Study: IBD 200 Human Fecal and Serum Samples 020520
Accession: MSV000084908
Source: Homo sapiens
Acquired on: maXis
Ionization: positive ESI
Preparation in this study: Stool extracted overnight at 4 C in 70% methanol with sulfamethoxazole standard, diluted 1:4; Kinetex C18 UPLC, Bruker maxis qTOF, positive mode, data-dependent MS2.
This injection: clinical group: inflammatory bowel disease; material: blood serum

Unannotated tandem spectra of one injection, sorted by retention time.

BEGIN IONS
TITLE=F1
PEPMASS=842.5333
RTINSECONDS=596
146.9831 70
184.0756 999
185.0777 69
186.0799 41
578.5197 54
599.4965 94
723.4897 180
724.4878 69
725.5045 45
782.5654 665
783.5671 367
784.5735 131
785.5739 41
838.6203 86
840.5488 113
842.5241 72
END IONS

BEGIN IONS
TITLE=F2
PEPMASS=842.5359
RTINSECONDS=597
146.9811 44
184.0752 999
185.0844 79
186.0787 66
577.5223 42
599.4969 139
723.4922 191
724.4975 57
782.5647 590
783.5635 293
838.6331 78
839.6262 61
840.5308 156
END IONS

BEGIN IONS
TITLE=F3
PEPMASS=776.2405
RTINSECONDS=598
146.9839 67
184.0753 999
185.0777 104
223.0658 111
224.0650 70
281.0523 113
297.0840 130
299.0688 140
341.0176 79
355.0727 390
356.0693 138
357.0694 96
359.0304 134
371.1008 253
372.1077 122
429.0907 205
430.0884 56
445.1205 91
446.1192 61
503.1090 62
577.5193 56
772.6713 63
END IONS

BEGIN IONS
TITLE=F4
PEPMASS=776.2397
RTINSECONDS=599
146.9845 94
184.0755 725
185.0795 91
223.0655 251
224.0676 77
267.0036 80
281.0530 162
297.0842 144
299.0633 221
341.0168 119
355.0722 999
356.0741 301
357.0692 199
359.0308 228
360.0302 86
371.1020 433
372.1027 190
373.1021 103
429.0890 222
430.0890 115
445.1237 149
774.5997 75
END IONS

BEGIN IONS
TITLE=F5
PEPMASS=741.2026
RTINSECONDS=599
147.0666 165
167.0581 47
184.0749 999
185.0784 54
221.0872 114
239.0986 99
281.0532 233
282.0530 98
299.0630 318
300.0621 131
313.2737 61
341.0169 124
342.0190 78
355.0708 100
356.0746 47
359.0277 195
415.0390 150
416.0372 48
417.0373 47
429.0886 170
430.0948 60
597.4880 148
END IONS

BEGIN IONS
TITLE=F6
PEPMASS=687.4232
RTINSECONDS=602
87.0654 36
184.0756 250
195.0625 55
237.1130 40
267.1235 59
627.5239 38
685.3506 39
685.4324 235
687.4144 999
END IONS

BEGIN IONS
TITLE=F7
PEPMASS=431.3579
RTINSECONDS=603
133.1022 96
135.0831 97
137.0964 83
149.1021 120
151.0769 178
152.0846 103
161.0651 89
163.1128 134
165.0925 999
166.0957 124
167.0718 502
168.0757 95
169.0796 65
177.0930 196
179.1083 120
191.1107 252
193.0892 80
203.1092 81
205.1219 134
219.1400 62
413.3405 72
429.2769 63
END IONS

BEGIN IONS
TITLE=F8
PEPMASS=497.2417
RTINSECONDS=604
123.0452 74
158.1565 63
187.0383 999
188.0412 118
193.0812 48
239.1303 56
249.1119 60
251.0907 53
251.1300 53
351.1844 43
453.3373 175
454.3465 65
494.5758 81
495.2511 55
495.3059 45
495.5761 43
END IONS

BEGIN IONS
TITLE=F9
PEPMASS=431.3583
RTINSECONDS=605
109.1030 123
121.1056 78
123.0818 80
137.0618 81
137.0971 131
149.0977 137
151.0772 382
163.1134 243
165.0582 142
165.0934 999
167.0729 618
177.0922 121
179.1081 226
189.0936 83
190.0991 86
191.1102 185
193.0848 84
203.1097 144
205.1238 168
207.1019 146
219.1383 93
429.3692 93
END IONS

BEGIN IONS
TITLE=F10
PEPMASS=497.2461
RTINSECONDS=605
187.0388 999
188.0413 134
205.0514 44
237.1096 44
453.3300 128
454.3367 87
494.5714 41
END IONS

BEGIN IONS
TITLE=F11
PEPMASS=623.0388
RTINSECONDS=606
268.9883 40
289.9487 34
290.0116 32
290.9292 36
331.9588 94
349.9704 68
351.9610 63
353.9557 38
393.9728 102
395.9702 49
413.9769 57
415.9714 97
455.9889 170
457.9827 91
475.9945 178
477.0022 45
477.9907 310
478.9798 37
540.0084 697
541.0105 74
558.0164 259
623.0308 999
END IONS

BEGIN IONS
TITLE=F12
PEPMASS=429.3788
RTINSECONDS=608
107.0875 43
109.1025 44
135.0831 41
137.0617 63
137.0984 70
149.0976 203
151.0776 62
163.1134 177
165.0926 999
166.0967 88
167.0722 139
175.1133 84
177.0928 211
191.1089 196
201.1303 55
203.1088 48
205.1248 118
219.1403 69
429.3756 49
END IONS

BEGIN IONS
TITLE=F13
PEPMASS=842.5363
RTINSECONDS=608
86.0970 61
146.9831 115
184.0761 828
185.0822 118
383.1804 62
409.2253 103
581.8524 47
599.5068 219
722.4722 51
723.4833 291
724.4935 102
725.4946 52
782.5651 999
783.5646 313
784.5676 107
785.5740 80
838.5739 63
838.6390 133
839.6470 80
840.5263 137
840.6432 66
842.5250 107
END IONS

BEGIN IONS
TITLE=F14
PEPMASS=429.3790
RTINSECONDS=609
135.0824 71
137.0617 49
137.0985 73
149.0986 171
151.0777 99
163.1135 143
165.0564 43
165.0932 999
166.0959 109
167.0729 141
175.1141 61
177.0933 213
187.1143 63
191.1090 187
201.1285 41
205.1243 181
219.1411 86
END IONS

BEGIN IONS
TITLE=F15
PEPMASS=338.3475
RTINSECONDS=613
67.0558 329
69.0718 999
71.0875 154
79.0577 272
81.0721 311
83.0887 551
86.0623 287
93.0723 321
95.0889 388
97.0678 548
97.1032 500
100.0775 446
107.0874 459
109.1021 554
111.0830 334
111.1191 166
114.0935 272
121.1041 400
125.0975 159
135.1203 527
149.1335 230
153.1296 129
END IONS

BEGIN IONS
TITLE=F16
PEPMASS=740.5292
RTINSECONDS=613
135.1182 80
179.0728 58
184.0740 999
185.0802 74
195.0736 59
237.1143 80
263.2449 136
264.2720 170
281.0553 158
337.2750 72
542.3095 65
546.5169 60
564.5333 57
599.5049 768
600.5131 292
601.5129 115
737.4982 84
737.5876 59
END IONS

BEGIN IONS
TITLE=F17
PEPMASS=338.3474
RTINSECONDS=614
69.0719 926
71.0881 197
79.0567 200
81.0718 559
83.0505 204
83.0874 999
93.0711 420
95.0871 690
97.0669 309
97.1032 603
100.0774 372
107.0872 455
109.1033 349
111.0831 216
111.1186 222
114.0934 186
121.1027 252
128.1114 238
135.1181 417
149.1329 177
156.1394 197
338.3429 155
END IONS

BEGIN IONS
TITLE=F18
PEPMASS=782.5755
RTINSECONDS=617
86.0986 56
146.9835 330
184.0755 999
185.0783 42
577.5211 97
599.5004 238
600.5051 80
723.4952 223
724.4944 87
782.5649 405
END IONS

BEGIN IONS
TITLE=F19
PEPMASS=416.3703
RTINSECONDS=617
122.0786 82
123.0822 111
137.0629 53
150.0705 203
151.0777 999
152.0817 170
154.1021 45
191.1052 155
192.1147 50
267.9149 41
416.3698 204
END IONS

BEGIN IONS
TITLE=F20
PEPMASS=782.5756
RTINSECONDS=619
86.0986 52
146.9837 307
184.0757 999
577.5202 92
578.5267 51
599.5013 248
600.5045 76
723.4917 253
724.4947 98
782.5653 332
END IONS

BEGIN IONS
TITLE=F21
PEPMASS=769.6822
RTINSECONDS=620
109.1040 47
146.9824 44
164.9869 97
179.0032 248
180.0039 35
180.9814 51
184.0752 825
185.0779 37
194.9970 230
197.0140 79
210.9966 56
211.9925 42
213.0095 83
229.0041 71
232.9956 34
249.0837 40
267.0911 46
435.2813 50
437.2850 45
707.4955 64
767.4123 43
769.6734 999
END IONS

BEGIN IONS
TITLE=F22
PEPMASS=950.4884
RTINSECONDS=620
178.1193 50
184.0767 46
600.5120 51
723.5024 179
781.6249 66
782.5658 999
783.5714 434
784.5743 73
785.5912 62
END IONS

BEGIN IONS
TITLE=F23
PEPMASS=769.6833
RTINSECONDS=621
164.9874 41
179.0033 215
180.0040 72
180.9842 66
184.0753 999
185.0785 64
194.9976 128
196.9928 53
197.0125 79
210.9903 83
213.0103 70
228.9997 42
249.0806 79
250.0852 46
267.0920 40
281.1053 94
435.2816 51
707.4907 47
769.6726 970
END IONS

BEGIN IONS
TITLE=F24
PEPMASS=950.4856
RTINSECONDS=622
184.0744 94
600.5080 47
723.4869 221
724.4863 78
781.6133 47
782.5688 999
783.5739 461
784.5660 87
909.5269 57
946.6600 54
END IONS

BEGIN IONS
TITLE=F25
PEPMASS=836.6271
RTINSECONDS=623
86.0981 65
146.9841 147
184.0759 999
369.1536 42
649.5195 70
651.5347 212
652.5317 90
652.6129 41
723.5018 76
773.5029 41
774.5109 72
775.5255 196
776.5311 56
776.5851 120
782.5679 149
783.5657 58
832.5690 61
833.5847 59
834.6000 277
836.6150 258
END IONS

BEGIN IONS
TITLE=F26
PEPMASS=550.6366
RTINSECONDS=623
109.1006 65
137.0977 48
209.0812 80
237.1171 50
239.0903 62
251.1276 60
277.1402 52
379.1633 49
433.2514 64
548.3519 71
550.6284 999
END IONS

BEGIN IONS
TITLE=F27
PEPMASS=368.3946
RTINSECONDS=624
74.0621 55
81.0725 52
83.0871 48
88.0773 32
102.0926 150
130.1262 39
135.1179 39
179.0694 27
188.1213 40
284.2967 33
350.1385 26
366.2231 26
368.3910 999
END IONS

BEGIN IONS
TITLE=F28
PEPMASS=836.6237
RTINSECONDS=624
146.9831 125
184.0759 999
185.0802 72
491.2645 44
651.5380 126
773.5128 83
774.5044 91
775.5197 145
776.5897 47
782.5591 188
783.5731 71
832.6046 58
833.5850 172
834.5969 387
END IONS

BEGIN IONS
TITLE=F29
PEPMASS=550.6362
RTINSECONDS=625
193.0874 59
195.1047 41
197.0823 50
207.1045 41
223.0986 45
237.1092 87
298.3393 55
309.1487 46
319.1567 62
349.2064 41
431.2427 67
435.2992 41
547.3535 54
550.6302 999
END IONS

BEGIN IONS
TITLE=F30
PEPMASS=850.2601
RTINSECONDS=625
223.0659 184
281.0529 173
282.0520 51
285.0117 73
297.0850 78
299.0639 161
300.0652 49
341.0200 125
342.0186 48
355.0711 999
356.0725 349
357.0698 186
359.0319 150
371.1028 511
372.1031 159
373.0978 90
415.0382 51
429.0908 284
430.0927 121
431.0862 83
445.1227 164
446.1208 70
END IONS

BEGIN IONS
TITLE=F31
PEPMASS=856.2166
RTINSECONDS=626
184.0753 194
223.0647 194
225.0617 160
283.0489 187
299.0761 188
343.0138 130
355.0724 855
356.0711 722
357.0672 999
358.0685 203
371.1038 510
372.1028 353
373.1010 724
374.1001 324
429.0882 116
430.0924 159
431.0859 364
432.0868 238
445.1224 187
446.1229 172
447.1220 167
856.2067 844
END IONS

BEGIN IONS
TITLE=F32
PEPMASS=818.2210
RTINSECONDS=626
149.0443 45
184.0751 999
185.0790 42
221.0857 118
239.0957 92
240.0989 42
281.0530 171
282.0537 60
283.0505 50
285.0083 40
299.0627 158
355.0716 321
356.0703 147
357.0726 82
359.0294 73
416.0380 43
429.0890 45
814.6221 44
END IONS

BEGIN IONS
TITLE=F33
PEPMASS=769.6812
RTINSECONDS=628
164.9869 77
179.0031 194
180.0030 36
180.9814 79
184.0748 258
194.9980 77
197.0127 109
210.9937 29
211.9936 24
213.0101 93
214.9887 27
249.0793 44
263.0951 67
283.0857 39
417.2648 47
435.2838 57
436.2816 27
437.2809 30
449.2959 43
450.2873 40
455.3505 25
769.6735 999
END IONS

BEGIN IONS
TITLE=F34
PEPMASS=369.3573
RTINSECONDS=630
67.0560 155
79.0561 144
81.0725 351
91.0566 154
93.0719 256
95.0875 611
105.0718 457
107.0880 319
109.1035 518
119.0874 398
121.1034 314
123.1184 170
133.1032 420
135.1186 332
145.1028 167
147.1192 999
148.1225 154
149.1355 193
159.1192 143
161.1344 604
175.1504 267
369.3540 170
END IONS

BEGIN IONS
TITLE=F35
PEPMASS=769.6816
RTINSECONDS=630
164.9899 22
179.0026 124
180.9998 32
184.0753 180
194.9984 84
195.9976 17
197.0123 26
210.9957 48
211.9937 24
213.0094 40
229.0039 32
230.9981 18
249.0811 54
263.1033 32
267.0922 45
281.1031 25
431.2829 20
435.2766 39
436.2850 32
449.2956 40
450.3011 23
769.6736 999
END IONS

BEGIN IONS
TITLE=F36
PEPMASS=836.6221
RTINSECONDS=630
184.0755 999
185.0812 111
775.5378 53
834.6044 97
END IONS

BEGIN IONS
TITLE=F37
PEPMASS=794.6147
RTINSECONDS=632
184.0764 999
185.0799 106
200.1434 88
351.1894 58
595.3074 51
791.6088 61
794.6077 102
END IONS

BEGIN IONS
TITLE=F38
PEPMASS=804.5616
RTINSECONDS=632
86.1002 61
89.0602 43
98.9920 43
146.9820 129
184.0765 999
185.0774 165
293.1364 55
504.3437 85
547.5662 43
603.5400 50
647.4366 61
750.5183 62
802.4146 45
END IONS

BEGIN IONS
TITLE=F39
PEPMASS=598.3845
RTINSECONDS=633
64.9804 48
124.0890 999
125.0939 57
147.0693 50
197.0839 68
221.0902 48
237.1159 56
265.1070 72
307.1909 68
343.1277 46
363.1722 111
419.2353 91
465.2750 46
595.3940 51
596.3765 101
END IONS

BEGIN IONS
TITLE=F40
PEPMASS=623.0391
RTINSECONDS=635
168.0053 27
291.9394 33
331.9583 50
393.9748 80
413.9792 59
415.9763 68
455.9891 67
457.9826 43
475.9950 139
477.9891 193
540.0056 563
541.0023 44
558.0153 138
619.4451 27
623.0304 999
END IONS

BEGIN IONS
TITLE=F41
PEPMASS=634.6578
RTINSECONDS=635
95.0558 59
209.0789 57
266.2858 999
267.2912 252
284.2972 150
285.2986 57
291.2033 77
309.1740 59
323.1472 55
368.3908 290
369.3931 150
616.6392 441
617.6336 162
619.6623 68
631.4258 58
634.6537 190
END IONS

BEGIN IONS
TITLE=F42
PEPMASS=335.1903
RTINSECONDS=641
67.0568 298
69.0722 999
71.0877 224
79.0563 217
81.0720 394
83.0876 905
85.1019 94
86.0623 267
91.0565 112
93.0719 363
95.0877 524
97.0668 426
97.1035 351
100.0779 234
107.0881 378
109.1040 253
111.0826 251
114.0941 103
121.1026 260
123.1181 95
125.0980 91
135.1195 225
END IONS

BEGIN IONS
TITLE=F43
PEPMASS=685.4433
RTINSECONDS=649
123.0444 76
184.8844 47
381.1948 47
560.5070 46
683.3472 65
685.4355 999
END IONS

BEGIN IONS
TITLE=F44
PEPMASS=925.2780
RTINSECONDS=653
221.0860 62
223.0656 145
281.0546 121
285.0096 52
297.0836 176
299.0620 138
341.0211 98
355.0717 999
356.0715 229
357.0706 162
358.0674 70
359.0275 157
361.0246 66
371.1031 964
372.1075 201
373.1001 186
429.0902 502
430.0900 220
431.0844 111
445.1215 250
446.1251 83
447.1161 59
END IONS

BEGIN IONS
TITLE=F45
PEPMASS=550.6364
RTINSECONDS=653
109.0680 553
123.0444 999
124.0881 535
164.0855 732
181.0875 660
231.1008 535
251.1281 785
323.1427 607
355.0681 535
411.1961 544
493.2242 598
END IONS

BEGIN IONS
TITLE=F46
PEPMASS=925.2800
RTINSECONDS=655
184.0763 121
223.0673 333
281.0544 117
282.0525 69
297.0827 133
299.0640 227
341.0200 111
355.0725 999
356.0720 322
357.0732 226
358.0781 82
359.0327 156
371.1012 610
372.1036 236
373.1001 289
429.0930 602
430.0968 213
431.0909 134
445.1195 236
446.1192 156
809.6733 81
810.6646 96
END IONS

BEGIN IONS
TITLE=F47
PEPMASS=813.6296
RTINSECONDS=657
184.0749 999
185.0807 114
639.4948 50
750.5016 43
810.5948 108
811.6105 43
END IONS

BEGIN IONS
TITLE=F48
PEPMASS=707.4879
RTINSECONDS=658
90.9790 60
123.0452 128
290.1575 47
326.2206 50
451.2611 60
639.4949 999
640.5001 439
641.4996 65
642.5100 56
669.3940 50
705.3899 55
705.4393 53
707.4962 60
END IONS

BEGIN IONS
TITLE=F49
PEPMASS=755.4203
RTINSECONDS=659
184.0758 999
639.4969 395
640.5067 131
641.5051 46
END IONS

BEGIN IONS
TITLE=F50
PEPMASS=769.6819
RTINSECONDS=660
97.1041 59
164.0079 62
164.9889 58
179.0036 145
180.9844 56
184.0755 155
194.9959 56
210.9877 73
216.9228 56
232.9965 58
249.0763 68
281.1037 123
321.1706 56
435.2848 103
466.2676 50
624.4990 81
639.4912 162
640.5027 121
641.4932 91
707.4930 81
767.7233 53
769.6716 999
END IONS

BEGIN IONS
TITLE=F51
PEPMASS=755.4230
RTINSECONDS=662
184.0757 999
639.4918 288
640.5031 118
END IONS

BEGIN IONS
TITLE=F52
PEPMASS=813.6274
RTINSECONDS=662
184.0757 999
337.1318 40
639.4934 109
640.4962 78
769.6617 58
810.3820 47
810.5930 107
810.6535 53
810.7814 55
END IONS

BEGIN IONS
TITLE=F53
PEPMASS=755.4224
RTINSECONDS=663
184.0751 999
185.0774 60
393.2048 41
573.4927 43
639.4952 273
640.4947 187
641.5045 55
END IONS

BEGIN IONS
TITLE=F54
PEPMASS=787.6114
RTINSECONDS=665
124.0868 53
146.9828 212
164.0082 81
184.0755 999
578.5225 69
600.4971 53
601.5132 54
607.3922 57
645.4814 40
724.4935 72
725.5043 65
783.5693 116
784.5690 40
787.6071 47
END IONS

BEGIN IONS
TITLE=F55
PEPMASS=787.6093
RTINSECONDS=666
124.0880 99
146.9817 150
184.0746 999
251.1270 44
600.5091 92
601.5136 45
645.4869 136
646.4918 77
647.4963 49
663.4493 52
724.4920 62
725.5014 57
743.4584 94
744.4669 54
783.5712 122
784.5856 120
785.5654 43
END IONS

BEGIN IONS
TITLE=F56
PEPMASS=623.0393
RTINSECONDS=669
64.9788 77
123.0426 70
205.0509 63
223.0746 63
290.9287 75
323.1580 100
324.1554 70
331.9688 80
337.1648 84
339.1385 73
393.9694 92
455.9831 116
477.9906 263
478.9685 103
540.0072 755
558.0189 201
621.3642 88
623.0310 999
END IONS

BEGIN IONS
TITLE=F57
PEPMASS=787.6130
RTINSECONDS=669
86.0981 84
124.0904 74
146.9847 147
184.0747 999
185.0788 100
578.5089 77
600.4991 80
601.5001 41
607.3873 40
623.5109 48
645.4737 77
646.4730 44
663.4604 59
724.4963 181
725.4875 40
743.4589 108
744.4568 75
783.5712 222
784.5679 160
785.5942 56
786.0319 43
END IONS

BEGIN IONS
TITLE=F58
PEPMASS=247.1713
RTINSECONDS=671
66.0352 46
83.0621 77
107.0607 153
108.0635 57
124.0897 999
148.0888 277
165.1160 58
END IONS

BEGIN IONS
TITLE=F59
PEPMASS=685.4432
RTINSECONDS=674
685.4340 999
END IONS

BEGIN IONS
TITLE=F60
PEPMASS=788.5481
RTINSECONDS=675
122.0971 63
124.0888 999
125.0920 71
184.0765 143
495.2667 93
496.2706 40
551.3278 241
552.3312 82
607.3903 339
608.3949 155
663.4524 290
664.4571 127
665.4586 43
END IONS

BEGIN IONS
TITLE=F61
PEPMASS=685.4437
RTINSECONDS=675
685.4348 999
END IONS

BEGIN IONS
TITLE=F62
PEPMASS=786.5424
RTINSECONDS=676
122.0985 205
124.0886 999
125.0914 51
146.9835 86
184.0758 171
495.2643 117
496.2725 40
551.3281 206
552.3327 84
600.5018 43
607.3910 357
608.3895 134
663.4526 344
664.4532 188
723.4946 55
724.4992 47
782.5644 85
783.5628 75
END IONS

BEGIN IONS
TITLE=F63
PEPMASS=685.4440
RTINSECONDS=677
685.4355 999
END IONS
